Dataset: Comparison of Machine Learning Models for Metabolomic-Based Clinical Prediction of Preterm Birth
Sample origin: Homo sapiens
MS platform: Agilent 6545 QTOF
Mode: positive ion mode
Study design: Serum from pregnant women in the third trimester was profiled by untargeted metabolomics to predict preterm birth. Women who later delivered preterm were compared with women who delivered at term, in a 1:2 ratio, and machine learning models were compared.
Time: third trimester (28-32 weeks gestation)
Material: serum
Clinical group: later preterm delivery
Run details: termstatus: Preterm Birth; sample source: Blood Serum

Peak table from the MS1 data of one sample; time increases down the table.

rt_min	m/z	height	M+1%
12.60	161.969	3.4e2	-
12.61	99.969	3.6e2	-
12.61	145.954	7.3e2	-
12.62	535.395	9.3e2	-
12.62	350.212	3.5e2	-
12.63	224.164	5.0e2	-
12.63	118.967	3.5e2	-
12.64	548.612	3.7e2	-
12.68	536.611	4.3e2	-
12.72	460.268	4.9e2	-
12.73	365.177	4.1e2	-
12.73	363.182	1.1e3	-
12.77	130.159	3.7e2	-
12.79	145.985	3.9e2	-
12.79	408.307	1.4e3	28
12.79	431.383	8.5e2	-
12.85	123.964	3.7e2	-
12.88	469.387	1.2e3	33
12.88	514.445	7.0e2	-
12.89	535.333	4.4e2	-
12.90	521.418	6.0e2	-
12.93	431.383	1.3e3	23
12.94	584.486	6.3e2	-
12.95	424.281	4.5e2	-
12.95	266.172	7.9e2	-
12.95	250.178	6.3e2	-
12.95	535.333	5.5e2	-
12.96	537.411	1.7e3	31
12.96	513.352	1.5e3	31
12.96	559.393	1.1e3	-
12.96	489.354	9.6e2	36
12.96	140.068	8.1e2	-
12.96	511.336	7.0e2	-
12.96	541.384	6.9e2	-
12.96	605.375	6.2e2	-
12.97	586.503	8.1e2	-
12.97	437.192	6.5e2	-
12.97	493.325	5.3e2	-
12.97	476.295	4.2e2	-
12.97	675.377	4.2e2	-
12.97	517.384	4.1e2	-
12.97	288.155	3.6e2	-
12.97	90.976	1.4e3	-
12.97	515.369	1.2e3	30
12.97	537.351	5.6e2	-
12.98	158.963	1.7e3	-
12.99	430.912	4.1e2	-
12.99	362.925	3.6e2	-
13.00	294.938	6.4e2	-
13.00	397.215	5.1e2	-
13.01	395.219	1.2e3	-
13.01	354.193	4.1e2	-
13.02	218.919	4.0e2	-
13.05	98.961	3.7e2	-
13.05	514.445	6.6e2	43
13.05	708.509	3.6e2	-
13.06	429.403	3.5e2	-
13.06	460.269	4.0e2	-
13.07	116.972	5.7e2	-
13.07	186.981	4.8e2	-
13.07	145.955	3.5e2	-
13.10	489.353	4.5e2	-
13.10	406.328	1.5e3	29
13.11	339.181	5.9e2	-
13.11	513.351	1.3e3	27
13.11	617.473	6.1e2	-
13.11	266.172	5.0e2	-
13.11	535.333	4.8e2	-
13.12	535.395	1.0e3	-
13.12	140.068	8.6e2	-
13.12	216.923	8.4e2	-
13.12	589.442	5.5e2	-
13.12	557.379	4.1e2	-
13.12	607.390	1.1e3	29
13.12	615.457	6.8e2	-
13.12	558.471	4.2e2	-
13.13	675.376	3.4e2	-
13.13	243.941	7.2e2	-
13.14	380.208	1.7e3	21
13.14	586.503	8.1e2	-
13.14	107.966	6.1e2	-
13.15	407.168	3.8e2	-
13.18	517.385	3.5e2	-
13.19	460.268	4.4e2	-
13.21	504.322	3.9e2	-
13.21	708.509	3.8e2	-
13.25	90.976	3.6e2	-
13.33	254.247	3.7e2	-
13.38	105.953	7.0e2	-
13.38	80.940	4.2e2	-
13.39	90.976	3.8e2	-
13.39	563.427	5.8e2	-
13.39	243.884	3.5e2	-
13.43	145.985	3.7e2	-
13.54	122.096	5.2e2	-
13.55	114.957	3.5e2	-
13.61	365.135	8.6e2	-
13.72	294.938	4.4e2	-
13.74	130.159	4.5e2	-
13.76	90.976	3.6e2	-
13.77	123.964	3.5e2	-
13.77	617.473	3.9e2	-
13.84	254.247	3.9e2	-
13.97	80.940	3.8e2	-
13.98	117.959	3.4e2	-
14.01	180.138	3.7e2	-
14.01	101.070	3.4e2	-
14.02	494.565	5.4e2	-
14.05	117.960	3.6e2	-
14.05	388.211	3.5e2	-
14.06	254.247	3.6e2	-
14.06	460.268	4.9e2	-
14.07	90.976	3.6e2	-
14.07	617.473	1.0e3	34
14.07	708.509	4.3e2	-
14.08	519.401	1.0e3	32
14.08	542.477	6.2e2	-
14.08	274.273	3.9e2	-
14.08	382.224	6.8e2	-
14.10	185.989	3.5e2	-
14.12	522.596	1.1e3	-
14.12	430.912	3.8e2	-
14.13	77.940	3.9e2	-
14.15	123.964	3.4e2	-
14.21	254.247	3.6e2	-
14.25	121.966	7.2e2	-
14.27	145.985	3.6e2	-
14.28	103.955	1.6e3	-
14.30	274.273	3.5e2	-
14.33	247.166	3.8e2	-
14.36	90.976	3.5e2	-
14.37	523.599	4.4e2	-
14.37	203.931	3.8e2	-
14.40	413.265	2.0e3	21
14.42	436.341	6.4e2	-
14.42	123.964	3.9e2	-
14.44	180.138	4.0e2	-
14.48	393.296	1.1e3	-
14.56	585.269	7.4e2	44
14.65	274.273	3.6e2	-
14.65	460.269	3.4e2	-
14.66	339.344	4.7e2	-
14.68	338.341	1.8e3	-
14.68	254.247	3.7e2	-
14.71	284.910	1.6e3	-
14.71	101.964	5.0e2	-
14.72	163.965	5.5e2	-
14.72	118.086	3.7e2	-
14.72	111.020	9.1e2	-
14.73	99.969	1.5e3	-
14.73	92.006	7.1e2	-
14.73	119.974	4.3e2	-
14.74	174.956	8.4e2	-
14.74	102.956	5.3e2	-
14.74	117.959	1.8e3	-
14.74	93.956	1.1e3	-
14.74	142.991	1.0e3	-
14.74	95.951	4.8e2	-
14.74	70.991	4.1e2	-
14.75	100.956	1.7e3	-
14.75	133.930	9.3e2	-
14.75	286.906	6.2e2	-
14.75	84.945	5.6e2	-
14.75	203.971	1.6e3	-
14.75	100.075	6.0e2	-
14.75	112.018	5.1e2	-
14.76	161.969	1.3e3	-
14.76	69.993	1.0e3	-
14.76	160.949	9.4e2	-
14.76	245.880	9.1e2	-
14.76	92.948	6.9e2	-
14.76	147.951	5.0e2	-
14.76	126.967	4.6e2	-
14.76	79.997	4.1e2	-
14.76	114.956	1.6e3	-
14.76	77.940	6.8e2	-
14.76	176.953	6.2e2	-
14.76	188.978	6.2e2	-
14.76	135.926	5.8e2	-
14.77	75.945	1.9e3	-
14.77	141.983	8.9e2	-
14.77	116.952	5.9e2	-
14.77	125.972	3.8e2	-
14.77	91.008	1.2e3	-
14.77	92.503	8.7e2	-
14.77	162.945	3.9e2	-
14.77	178.959	3.6e2	-
14.77	99.512	3.4e2	-
14.78	117.979	1.1e3	-
14.78	78.999	1.0e3	-
14.79	118.967	1.4e3	-
14.81	281.247	9.5e2	-
14.81	614.534	3.5e2	-
14.83	299.258	7.0e2	-
14.86	123.080	3.4e2	-
14.88	614.533	4.3e2	-
14.89	620.492	4.1e2	-
14.89	423.250	3.5e2	-
14.91	597.507	3.4e2	-
14.91	619.489	1.2e3	-
14.91	655.424	3.7e2	-
14.91	654.430	3.5e2	-
14.92	317.268	6.8e2	-
14.93	653.427	9.2e2	-
14.93	252.973	5.1e2	-
15.05	98.961	1.4e3	-
15.42	943.987	3.4e2	-
15.96	943.987	3.7e2	-
17.01	430.912	3.5e2	-
17.36	925.014	3.4e2	-
